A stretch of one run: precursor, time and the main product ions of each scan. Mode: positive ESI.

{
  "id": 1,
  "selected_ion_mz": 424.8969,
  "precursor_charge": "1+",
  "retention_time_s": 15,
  "mass": [90.977, 158.964, 220.935, 221.938, 288.922, 289.925],
  "int": [10000, 120, 7002, 300, 3950, 128]
}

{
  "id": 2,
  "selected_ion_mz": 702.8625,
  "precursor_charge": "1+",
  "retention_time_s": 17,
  "mass": [90.977, 158.964, 226.952, 362.927],
  "int": [4841, 5947, 10000, 1133]
}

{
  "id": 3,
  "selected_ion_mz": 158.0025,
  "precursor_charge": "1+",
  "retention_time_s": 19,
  "mass": [78.997, 84.960, 90.977, 97.008, 97.065, 102.970, 106.992, 111.968, 120.981, 125.003, 128.951, 130.982, 144.997, 146.961],
  "int": [916, 8716, 799, 3398, 806, 1487, 5459, 1033, 670, 10000, 937, 830, 669, 561]
}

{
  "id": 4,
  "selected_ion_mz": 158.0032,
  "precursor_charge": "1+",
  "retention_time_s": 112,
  "mass": [55.935, 72.938, 78.997, 88.969, 90.948, 97.008, 106.992, 107.951, 125.003, 125.961, 128.951, 135.946, 146.961, 153.956],
  "int": [3103, 618, 804, 953, 740, 3770, 5264, 723, 10000, 920, 4548, 2296, 2251, 1161]
}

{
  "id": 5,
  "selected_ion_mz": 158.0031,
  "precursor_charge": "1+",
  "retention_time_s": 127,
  "mass": [55.935, 56.965, 78.997, 88.969, 90.948, 97.008, 106.992, 107.950, 125.003, 125.961, 128.951, 135.945, 146.961, 153.956],
  "int": [2876, 580, 720, 889, 657, 3152, 5044, 698, 10000, 937, 4124, 1865, 2332, 1288]
}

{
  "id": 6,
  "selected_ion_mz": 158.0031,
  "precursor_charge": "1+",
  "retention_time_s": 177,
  "mass": [55.935, 56.965, 78.997, 88.969, 90.948, 97.008, 106.992, 107.950, 125.003, 125.961, 128.951, 135.946, 146.961, 153.956],
  "int": [2791, 1296, 977, 842, 638, 3882, 5234, 680, 10000, 898, 3936, 1787, 2100, 1388]
}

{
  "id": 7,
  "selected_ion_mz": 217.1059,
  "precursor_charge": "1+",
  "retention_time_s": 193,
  "mass": [72.081, 80.948, 105.034, 111.044, 131.002, 149.013, 155.070, 157.026, 167.023, 173.081, 176.972, 177.007, 195.019, 217.105],
  "int": [980, 1715, 921, 1635, 1830, 5039, 1962, 439, 1143, 1892, 540, 3284, 405, 10000]
}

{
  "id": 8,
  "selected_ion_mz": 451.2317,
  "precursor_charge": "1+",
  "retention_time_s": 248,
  "mass": [80.948, 89.060, 100.091, 145.123, 155.070, 260.812, 280.774, 317.196, 395.168, 451.229],
  "int": [1411, 896, 623, 810, 827, 663, 627, 835, 789, 10000]
}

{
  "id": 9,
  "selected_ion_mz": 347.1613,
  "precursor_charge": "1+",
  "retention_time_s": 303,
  "mass": [80.948, 84.883, 90.977, 147.876, 149.059, 178.936, 193.072, 279.032, 283.254, 347.162],
  "int": [2103, 335, 1472, 397, 551, 351, 452, 475, 359, 10000]
}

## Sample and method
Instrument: Q Exactive
This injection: method: C18 UHPLC, Q Exactive, positive mode; run type: blank
Data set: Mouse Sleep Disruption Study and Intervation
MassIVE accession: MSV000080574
